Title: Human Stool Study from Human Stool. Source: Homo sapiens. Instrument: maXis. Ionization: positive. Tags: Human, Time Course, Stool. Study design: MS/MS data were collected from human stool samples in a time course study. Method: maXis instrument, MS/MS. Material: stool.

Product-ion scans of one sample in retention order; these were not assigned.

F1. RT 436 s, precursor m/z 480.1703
123.0599 24
149.0967 19
150.0942 16
161.1409 23
187.0973 17
187.1505 17
201.0888 23
210.1131 16
255.1225 29
256.1307 17
269.1463 18
270.1124 25
270.1441 99
271.1200 16
271.1518 39
298.1451 67
300.1560 19
340.1109 16
348.1214 18
367.1620 15
378.1413 16
392.1543 100
393.1574 18
402.1770 15
420.1741 21
420.1831 17
422.1596 16
480.1713 60

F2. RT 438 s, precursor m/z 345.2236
110.0764 12
120.0855 11
137.0711 12
146.0633 29
147.0603 18
153.0970 13
157.0973 13
158.0709 12
161.0754 15
175.0925 17
184.0786 23
185.0802 22
187.0943 16
198.0907 14
200.1035 15
202.0831 17
206.0763 13
216.1226 16
219.0806 13
222.1191 12
226.9862 14
227.0551 20
240.2388 100
241.2356 33
284.2067 30
285.2029 71
286.2035 14
345.2240 28

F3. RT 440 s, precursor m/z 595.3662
124.0761 17
130.0663 22
142.0564 16
145.0883 17
156.0837 17
157.0700 18
167.0953 14
173.1384 14
180.1062 100
181.1092 22
253.1905 16
267.0940 19
275.1157 15
301.1607 24
337.1117 15
345.1832 29
379.6647 14
404.1101 18
454.1357 14
461.2503 15
470.2697 36
471.3027 16
474.7570 14
477.9631 14
482.2794 16
536.2055 14
569.3225 15
595.3691 16

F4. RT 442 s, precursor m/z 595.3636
49.0783 6
126.0918 6
132.0609 5
139.0448 5
179.9577 5
180.1060 100
189.1628 5
227.0104 6
257.1534 7
271.1549 9
300.1548 6
301.0888 6
301.1635 14
303.1778 19
304.1749 5
332.0797 5
340.9256 6
343.2160 6
345.1903 10
346.2001 9
381.1614 6
413.3047 6
427.0437 6
470.2751 12
473.1518 6
512.8438 6
526.6289 6
593.2563 10

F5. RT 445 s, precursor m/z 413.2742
57.0567 8
75.9893 10
123.1213 12
145.1050 11
147.1257 8
157.1048 10
168.1142 7
171.1160 8
201.1017 9
203.1130 8
205.0183 9
209.1797 9
224.1143 8
229.2047 9
271.2310 14
273.0493 7
275.0485 8
277.0146 8
277.0840 10
287.1432 8
324.2259 7
351.9241 8
353.1894 7
367.6763 8
374.1883 8
399.8296 7
410.3232 7
413.2752 100

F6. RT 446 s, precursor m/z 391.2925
107.0890 24
121.1044 21
131.0903 17
133.1050 13
135.1211 15
143.0869 14
145.1074 27
147.1195 46
149.1358 16
159.1201 29
161.1340 33
175.1491 17
185.1367 21
199.1511 20
201.1683 43
211.1520 13
213.1693 23
215.1833 85
216.1855 17
243.1795 14
259.1718 14
261.1902 22
309.2650 29
327.2765 100
328.2791 17
337.2572 21
355.2681 26
356.2737 14

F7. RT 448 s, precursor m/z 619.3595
136.0815 5
148.0788 5
149.1020 4
155.0744 5
180.1043 6
190.0869 4
196.8866 4
202.0885 61
203.0932 10
203.1584 5
204.0958 8
272.1267 4
315.1747 100
316.1790 21
327.1753 30
328.1788 8
359.7007 5
365.2590 4
393.9785 7
395.9705 5
407.0964 4
469.2335 4
475.9914 5
540.0203 17
546.7606 5
558.0237 11
617.3149 4
619.3555 19

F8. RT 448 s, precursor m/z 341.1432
97.0047 11
109.1088 12
120.0829 12
121.0887 13
122.0496 12
126.0890 11
136.1163 12
163.9904 12
177.0601 11
180.1060 100
181.1080 31
201.0080 12
204.0367 18
206.0512 44
221.1101 11
222.0467 12
223.1127 12
224.0618 73
226.1276 11
237.1205 12
239.1726 12
242.0706 21
255.1350 14
258.9157 12
277.0719 12
280.3130 13
310.2211 12
332.1916 11

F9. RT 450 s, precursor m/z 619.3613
120.0814 6
148.0770 17
149.0769 4
180.1063 11
181.1731 3
184.0708 3
190.9358 3
202.0881 84
203.0900 14
283.1849 6
313.1566 3
314.1532 3
315.1743 100
316.1779 29
321.2375 3
327.1769 45
328.1781 11
329.1790 4
336.9471 5
393.1254 3
393.9852 4
476.0039 3
478.0029 5
478.9767 3
540.0187 6
558.0361 8
617.3496 3
619.3569 25

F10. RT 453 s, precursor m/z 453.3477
95.0976 17
124.9900 16
126.1036 17
129.0763 15
161.1318 25
168.1056 16
193.1090 19
203.1877 22
207.1416 18
215.1791 15
231.2257 23
232.0546 28
236.1513 16
240.1082 15
242.0867 18
243.1177 23
251.1812 17
272.2122 15
337.0497 16
339.0342 16
340.0305 15
341.1751 15
357.2912 23
358.0403 20
373.2879 25
394.2058 17
413.2715 100
414.2778 27

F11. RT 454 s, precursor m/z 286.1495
115.0567 25
116.0604 6
134.8276 10
135.0488 28
135.9563 6
136.0546 5
143.0513 21
143.0806 6
144.0551 7
152.1082 8
155.9807 6
159.0471 11
164.1100 5
166.0935 8
171.0489 26
173.0657 23
183.0694 7
184.1225 6
186.0669 5
191.1086 6
198.1437 6
201.0591 100
202.0626 26
209.0942 5
215.1089 6
219.0812 6
223.1423 6
268.3091 6

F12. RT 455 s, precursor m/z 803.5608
127.0764 6
155.0698 10
167.1003 6
237.1021 8
372.2721 6
397.0918 7
411.2612 7
413.2753 100
414.2789 20
414.9749 7
415.2922 12
422.2734 7
426.2631 6
437.2039 9
444.7173 9
469.2420 7
511.0262 7
524.2908 7
548.1140 7
558.2779 7
606.3403 9
628.3124 6
636.3399 7
637.2327 7
655.7863 7
660.4421 7
740.1448 7
764.6746 8

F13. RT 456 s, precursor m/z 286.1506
91.9318 2
103.0657 2
112.0765 4
114.9977 2
115.0573 28
116.0589 4
130.0400 2
134.0992 3
135.0465 36
136.0493 3
136.1232 2
143.0533 25
144.0576 4
150.0908 2
151.1019 5
152.1057 2
159.0489 9
161.0617 4
171.0489 22
172.0524 6
173.0623 11
201.0587 100
202.0616 18
202.1001 2
210.0928 2
215.1318 2
255.3171 2
286.1507 16

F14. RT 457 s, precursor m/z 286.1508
103.0553 2
112.0793 2
115.0575 31
116.0613 5
117.0736 2
135.0475 33
136.0493 3
143.0530 27
144.0558 4
145.0613 1
150.0948 4
151.1024 6
159.0473 9
161.0597 1
171.0488 28
172.0512 3
173.0646 9
174.0657 2
185.0974 2
201.0597 100
202.0630 18
203.0657 1
286.1513 10

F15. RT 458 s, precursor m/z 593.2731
112.0940 4
147.1162 5
155.1107 5
160.0461 5
162.0909 5
180.1073 67
181.1141 5
207.1416 5
209.1576 4
217.0733 4
226.1008 5
259.1814 5
271.1474 8
284.1266 6
285.1999 5
305.1938 5
308.1308 100
309.1352 31
326.1400 16
334.1293 5
345.1853 5
366.1080 4
393.6969 5
420.1949 5
443.6913 4
446.0727 5
511.9708 4
555.2812 5

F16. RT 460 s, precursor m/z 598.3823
86.1113 5
119.0533 4
136.1158 6
138.0895 5
144.0845 5
147.1163 5
162.0896 4
168.1031 10
180.1062 100
181.1086 22
182.1080 4
222.9081 4
253.0674 4
275.1060 5
305.1893 13
306.1891 7
308.1357 6
313.2433 4
358.8947 4
365.2643 5
396.1739 5
413.2711 5
425.5212 5
437.1655 4
470.2758 13
500.6906 4
512.2949 4
531.2372 4

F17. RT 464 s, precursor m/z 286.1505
105.0774 2
109.0550 2
112.0772 3
115.0574 31
116.0615 6
117.0776 2
119.0533 1
122.0300 1
127.0581 2
135.0477 25
136.0508 6
143.0526 27
144.0539 3
145.0707 2
150.0958 5
151.1003 3
152.1984 1
159.0481 6
171.0483 21
172.0520 8
173.0638 13
174.0630 2
199.0712 1
201.0593 100
202.0617 11
203.0655 4
205.0170 1
286.1498 11

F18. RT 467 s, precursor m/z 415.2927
93.0717 9
103.0563 8
105.0730 17
107.0898 15
108.0933 9
109.1053 10
115.0557 11
119.0891 100
120.0930 9
131.0827 8
133.0671 10
133.1058 8
135.0824 28
135.1218 25
136.0880 9
145.1039 8
147.1206 18
157.1086 8
161.1382 11
163.1113 10
201.1633 8
215.1880 9
243.2174 8
261.1961 10
357.2863 45
358.2915 11
413.2764 14
415.2917 54

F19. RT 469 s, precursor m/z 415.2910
103.1103 8
105.0748 16
107.0899 28
119.0888 100
120.0915 14
135.0824 11
135.1204 11
145.1016 13
149.1348 9
153.0964 10
159.1213 12
161.1351 14
165.1382 12
166.0950 9
173.1370 9
175.1527 14
195.0865 9
195.1465 9
201.1643 12
247.1749 11
255.2181 9
261.1879 9
321.2948 10
329.2029 9
357.2845 23
358.2861 13
413.2749 73
415.2882 13

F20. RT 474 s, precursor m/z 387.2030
101.0619 6
105.0708 3
109.1055 3
131.0876 3
145.1073 7
147.0838 3
147.1222 9
159.1201 2
171.1204 2
175.0198 100
175.1474 2
176.0217 8
193.0266 2
199.1527 5
211.1538 4
227.0518 8
231.0841 25
261.2046 3
275.0728 20
276.0787 5
307.2672 2
309.2643 7
319.2550 3
331.1377 50
332.1420 13
352.2909 2
355.2657 5
387.2010 3

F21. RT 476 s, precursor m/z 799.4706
184.7925 4
213.1179 3
242.1520 4
310.2665 6
355.2700 9
356.3053 3
373.2816 17
374.2892 8
374.3354 4
383.2306 4
387.2067 5
391.2373 4
391.2935 17
392.2946 6
409.1837 100
410.1872 36
410.2550 5
411.2561 6
413.2045 4
413.2763 74
414.2807 10
427.1984 4
431.2818 7
437.1987 6
439.2148 5
482.2542 4
767.7248 3
777.3936 3

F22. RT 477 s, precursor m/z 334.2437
47.0336 10
80.9490 7
123.0479 38
131.0533 7
140.0429 8
141.0585 6
148.0896 6
157.1450 7
171.1150 6
177.0657 7
190.0261 6
192.0913 7
194.0135 7
199.0825 8
203.1503 7
206.0332 6
215.1889 6
219.1375 8
246.1523 8
255.1617 7
259.0697 7
261.1150 8
269.9869 7
270.2842 7
299.0918 7
299.1984 6
319.2741 6
334.2444 100

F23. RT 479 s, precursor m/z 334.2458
91.0573 6
99.0516 6
112.0802 7
119.0880 8
123.0465 40
124.1294 7
127.1080 6
150.0663 8
151.1066 6
163.1517 6
165.0692 6
165.0998 6
176.1210 8
178.0218 7
185.0247 7
187.0555 6
198.1104 7
207.0673 6
229.0035 6
242.1456 6
253.1591 7
254.1152 6
289.0702 6
301.1855 6
304.1249 6
316.2408 6
317.8831 7
334.2451 100

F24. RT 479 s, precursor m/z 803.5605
119.0923 3
135.0818 3
155.0721 3
187.0745 2
233.0946 2
255.1207 2
295.1002 2
373.2807 3
379.2198 2
409.1849 6
410.1869 4
411.2619 40
412.2636 16
413.2757 100
414.2788 24
415.2839 5
431.2823 3
437.2010 8
450.2643 3
454.1701 3
455.2285 3
459.2635 4
461.2097 2
491.1888 2
508.1507 2
519.2108 2
524.2916 3
621.2629 2

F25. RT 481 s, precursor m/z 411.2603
91.0581 9
97.0656 8
99.0022 9
103.0578 10
107.0902 13
111.0569 7
114.1045 7
117.0734 11
119.0889 88
119.1097 13
135.0855 14
155.0143 10
155.0728 7
159.1212 9
161.1315 9
171.1175 11
185.1338 13
187.1561 9
211.1548 7
215.1889 11
218.1998 7
271.2197 9
278.8444 9
288.1552 8
310.2696 13
356.2657 8
409.1880 19
411.2603 100

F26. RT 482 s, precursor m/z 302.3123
95.0901 11
106.0870 7
131.0897 6
135.0896 6
136.9342 8
145.1001 6
146.0383 6
148.1235 6
159.9231 9
160.9781 6
169.1058 6
180.1103 6
182.0385 7
197.1856 7
198.0742 6
201.8576 7
205.0843 7
217.1734 6
222.0041 7
231.0628 8
231.0983 7
244.1761 8
252.1199 6
254.9368 6
258.2794 8
277.1245 7
284.2958 14
302.3128 100

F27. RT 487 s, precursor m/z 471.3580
93.0728 22
119.0878 36
133.1009 43
135.0829 21
135.1180 33
145.1044 34
149.1362 18
159.1212 27
161.1382 24
173.1362 23
175.1497 49
177.1669 51
187.1512 64
188.1692 21
189.1686 26
201.1681 100
202.1723 40
203.1844 41
205.1620 64
220.1805 20
227.1802 21
229.1978 23
249.1583 18
279.1709 19
345.2004 19
408.3369 22
425.3462 24
435.3275 19

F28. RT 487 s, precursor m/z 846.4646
103.0545 3
107.0885 5
117.0690 3
119.0890 100
120.0922 6
129.0585 7
135.0846 36
136.0883 7
147.0689 9
187.1471 2
203.1078 2
281.1436 32
282.1493 4
283.1495 2
299.1538 3
300.1161 4
300.1826 2
367.1588 5
367.6597 4
397.2069 2
415.2223 68
415.2961 6
416.2247 22
417.2287 4
432.2458 5
437.2039 84
437.2763 4
438.2129 4

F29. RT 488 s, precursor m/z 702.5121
97.1029 6
119.0535 5
134.0675 4
144.1898 4
146.8563 6
155.0789 7
173.0876 4
181.0584 4
206.0792 4
243.2795 4
252.2780 8
268.2718 8
270.2860 78
271.2899 17
288.2969 100
288.3503 4
289.2998 17
290.2921 4
291.1937 4
303.1355 4
322.0652 4
432.9762 4
437.2007 15
438.1979 4
450.3410 4
551.1600 4
563.9962 5
640.1838 4

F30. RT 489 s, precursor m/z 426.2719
97.1049 4
98.9887 12
109.1033 7
111.0445 4
119.0860 6
131.0580 5
133.9985 5
135.0882 8
154.0336 5
155.0134 8
158.0511 6
169.1008 4
171.0346 5
173.0262 4
188.1258 4
211.1603 5
211.2074 11
231.0964 5
254.2536 21
255.2641 7
256.2623 6
257.0648 6
271.2070 5
285.1913 4
285.2485 100
286.2572 14
367.1633 4
421.1806 7

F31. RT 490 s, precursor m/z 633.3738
122.0346 14
131.0944 16
133.1118 14
143.0940 14
144.1071 25
157.0565 13
158.0494 24
163.0606 13
167.0907 17
169.1267 19
183.0713 16
215.0318 14
236.2375 14
255.0799 14
322.1259 15
342.6757 15
357.1805 13
369.0792 14
381.1624 14
388.2190 14
411.2563 22
437.2083 33
438.2069 13
456.3111 22
484.2998 14
510.1477 14
550.7205 15
633.3734 100

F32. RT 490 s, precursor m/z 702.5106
94.9022 8
120.0957 9
127.0791 9
147.1286 9
201.0679 9
217.0624 8
252.2985 9
253.2735 8
270.2833 60
271.2861 18
283.0997 8
288.1995 10
288.2958 100
289.2986 16
289.3297 9
291.1268 8
310.2362 8
317.1371 9
372.1469 10
413.7140 8
428.1628 9
437.2047 38
443.6632 9
446.1789 12
460.1211 9
474.2692 8
537.3032 8
567.3766 9

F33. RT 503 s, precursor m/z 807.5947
357.2877 8
358.2905 3
413.2762 1
415.2929 100
416.2959 27
417.2967 5
433.3026 12
434.3063 4
449.2643 2
608.4348 2
805.5464 1

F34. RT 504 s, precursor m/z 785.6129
135.1201 1
147.1215 1
149.1366 2
161.1359 1
175.1524 2
181.1261 2
189.1695 2
195.1424 2
203.1833 2
207.1430 1
215.1841 3
216.1888 1
221.1597 2
229.2002 2
243.2159 2
247.1751 2
261.1918 1
275.2070 2
321.2657 3
339.2765 10
340.2802 2
357.2882 100
358.2913 26
359.2934 4
375.2961 4
376.3014 1

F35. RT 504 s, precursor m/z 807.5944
357.2893 12
358.2908 2
413.2754 5
414.2831 2
415.2927 100
416.2950 29
417.2964 5
431.2552 1
433.3035 12
434.3063 3
437.2070 1
449.2694 1
608.4337 2
608.9286 1

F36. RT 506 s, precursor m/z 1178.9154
155.0747 5
168.0734 3
189.1715 3
193.1341 2
195.1388 2
215.1839 2
221.1528 3
229.2027 3
249.1408 2
258.2003 2
275.2074 2
290.2985 3
329.1236 2
339.2755 12
340.2776 2
357.2870 100
358.2902 30
359.2924 8
373.2862 3
375.2983 17
376.2991 3
393.3062 4
767.6022 4
783.6002 2
784.3978 2
785.6105 9
786.6178 8
788.6221 2

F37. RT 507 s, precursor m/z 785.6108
135.1202 3
149.1380 2
163.1538 2
175.1514 4
177.1642 2
189.1684 3
195.1435 4
201.1686 2
203.1828 3
215.1849 4
221.1572 4
229.1989 3
235.1752 2
243.2155 3
247.1735 3
263.2038 2
275.2055 3
321.2638 3
337.2632 3
339.2761 11
340.2809 5
355.2721 10
356.2788 2
357.2879 100
358.2907 26
359.2940 5
373.2823 6
375.2952 3

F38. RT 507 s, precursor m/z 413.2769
91.0581 3
103.0551 3
104.0643 4
105.0703 3
107.0896 11
109.1063 2
111.0468 4
117.0726 6
118.0758 2
119.0893 100
120.0923 6
129.0590 2
133.0681 4
133.1039 3
135.0832 15
135.1205 2
147.0659 2
149.1349 2
159.1200 2
161.1374 2
195.1410 2
215.1867 3
221.1603 2
243.2241 2
355.2663 2
357.2853 4
358.2916 3
413.2758 17

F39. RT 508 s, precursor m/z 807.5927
98.0670 2
155.0743 3
357.2878 6
358.2871 2
359.2946 3
393.2225 3
410.3421 2
413.2759 80
414.2794 19
414.3503 2
415.2904 100
415.6624 2
416.2946 33
417.2990 8
417.3484 2
433.3034 13
434.3045 3
437.2038 2
438.2087 3
449.2628 2
600.4194 2
608.4329 2
608.9293 2
609.9549 2
650.3782 2
682.9356 2
769.5272 2
805.5461 3

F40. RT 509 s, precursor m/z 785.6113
149.1372 2
161.1392 3
163.1510 3
167.1117 2
175.1519 3
181.1288 2
195.1440 4
201.1687 2
203.1840 2
215.1831 4
221.1580 4
235.1693 2
243.1780 2
247.1748 2
261.1887 2
275.2061 2
321.2656 3
322.2663 2
339.2765 11
340.2804 2
355.2752 6
357.2878 100
358.2912 28
359.2945 5
373.2826 4
375.3005 5
376.3028 2
437.2031 2

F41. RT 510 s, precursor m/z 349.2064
95.0909 6
98.9803 6
123.0504 24
124.9923 7
131.0564 7
137.0607 6
137.0829 6
149.0659 7
154.0801 7
161.0612 6
164.0771 7
175.0764 6
178.1278 6
189.0944 6
193.0483 6
209.0600 6
209.1146 6
247.1167 7
260.1007 6
268.1770 6
285.1831 7
295.1103 7
309.1021 6
317.1657 7
317.1870 7
323.0677 6
343.8865 6
349.2045 100

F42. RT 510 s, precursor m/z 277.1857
91.0543 8
97.9704 12
107.0885 11
109.0684 16
114.0392 8
119.0911 11
121.0914 11
125.0661 11
135.0816 12
137.0632 100
138.0676 8
145.0716 14
149.0274 10
154.0628 8
161.1293 9
170.0844 8
189.1272 9
191.1070 9
201.0561 8
203.1827 9
212.1263 8
216.1285 11
225.1371 17
232.0977 8
234.1457 12
245.1054 8
253.1133 8
267.1325 10

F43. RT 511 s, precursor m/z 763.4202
120.0879 1
135.1164 1
155.0731 3
227.0613 1
259.0963 2
277.1819 2
279.1911 1
299.2642 2
303.1278 3
331.1964 2
347.2491 2
349.2058 81
350.2087 13
351.2134 5
352.0066 1
357.2895 1
369.2229 2
372.2167 2
386.2505 2
389.2026 2
415.2206 1
437.2032 100
438.2078 24
438.2748 2
439.2084 4
440.2762 3
528.7110 1
550.1594 1

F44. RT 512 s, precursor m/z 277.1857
50.9307 15
95.0888 21
105.0735 36
107.0886 36
109.0678 28
113.0388 14
115.0589 15
122.9715 14
132.0357 13
132.9326 14
137.0640 100
137.1378 15
138.0651 16
147.1187 26
149.0237 18
149.0998 14
158.0182 14
161.1353 13
163.1160 15
193.9762 14
196.0721 23
207.0144 15
207.1272 25
209.1231 13
225.0231 15
225.0499 13
225.1383 25
248.1301 14

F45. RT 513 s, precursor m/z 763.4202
119.0955 3
119.1139 2
155.0726 4
187.1124 3
265.0999 2
269.1609 2
284.3034 2
295.7628 2
299.2645 4
302.9749 3
346.2829 2
347.2259 4
349.0144 2
349.2062 74
350.2126 14
351.2199 4
371.1905 5
372.2263 2
375.1491 2
434.7886 2
437.2027 100
437.2961 3
437.8354 3
438.2068 24
439.2067 4
453.1810 3
458.7692 2
632.9002 2

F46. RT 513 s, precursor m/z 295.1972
97.9962 10
109.0685 18
109.8472 11
119.0836 10
119.9550 10
125.0634 20
134.0717 11
135.0856 11
136.1164 13
137.0634 100
137.1015 10
138.0698 21
140.9999 16
144.0630 10
147.1226 16
149.1314 10
151.0756 13
151.1107 16
155.1478 10
162.1350 16
184.9678 11
201.1068 11
201.1434 13
217.0911 11
219.1166 11
223.1514 11
247.2167 14
253.1653 11

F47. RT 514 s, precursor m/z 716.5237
60.9356 3
95.0473 3
95.0913 5
119.0887 8
137.1411 3
146.0958 4
189.1273 5
254.2890 5
266.2921 5
277.1827 9
282.2827 10
283.2853 6
284.3003 64
285.0691 3
285.3028 22
302.3120 100
302.3628 4
302.8231 3
303.3162 18
323.2704 5
339.2714 4
344.1189 3
349.2049 6
357.2836 10
358.2807 4
411.2142 3
437.2010 7
438.2014 5

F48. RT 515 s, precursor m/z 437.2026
91.0155 6
123.1218 6
124.0251 6
133.1067 5
137.0587 7
137.1362 6
147.0919 6
147.1191 6
154.9422 6
155.0153 13
155.0765 6
163.1108 6
165.0306 6
166.0872 6
172.1171 6
173.1383 9
185.1082 7
206.1270 6
207.2186 7
243.2399 7
268.2711 22
285.2402 12
286.1216 6
299.2648 89
303.1259 28
313.2006 5
421.4259 6
437.2027 100

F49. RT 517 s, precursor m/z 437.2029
93.0741 4
95.0869 4
98.9884 8
105.0733 6
121.1055 6
136.9321 4
139.0351 4
155.0138 9
173.0256 5
175.1510 6
185.0972 4
205.0978 4
207.2212 5
216.0638 5
225.2207 4
238.0705 5
253.1959 4
268.2672 30
282.0525 4
283.1418 4
292.0341 4
299.1699 4
299.2624 100
300.2686 7
303.1293 10
366.1642 4
430.2568 5
437.2010 74

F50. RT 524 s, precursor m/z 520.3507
125.0013 15
129.0788 10
136.0866 10
171.1202 9
182.0760 9
184.0787 100
185.0793 11
189.1465 9
206.1246 13
215.1743 11
229.0879 9
233.0665 9
238.9856 9
241.0674 9
252.0567 11
301.2252 9
313.7045 9
336.0764 12
338.2957 9
355.2169 17
359.1925 9
370.1167 9
371.1691 9
378.3224 9
383.2214 11
411.1942 9
449.2606 25
477.0647 10

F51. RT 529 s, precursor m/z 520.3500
104.1096 25
120.8841 2
125.0031 8
133.1044 4
147.1209 2
161.1411 3
166.0649 3
184.0772 100
185.0803 11
186.0805 3
205.1265 2
240.0957 3
258.1090 4
267.2076 2
272.1136 2
322.7387 2
323.7036 2
326.0719 2
337.2794 4
351.1191 2
370.1771 2
401.2697 2
461.2970 2
502.3401 5
517.3519 3
517.4164 4
518.3644 3
520.3486 23
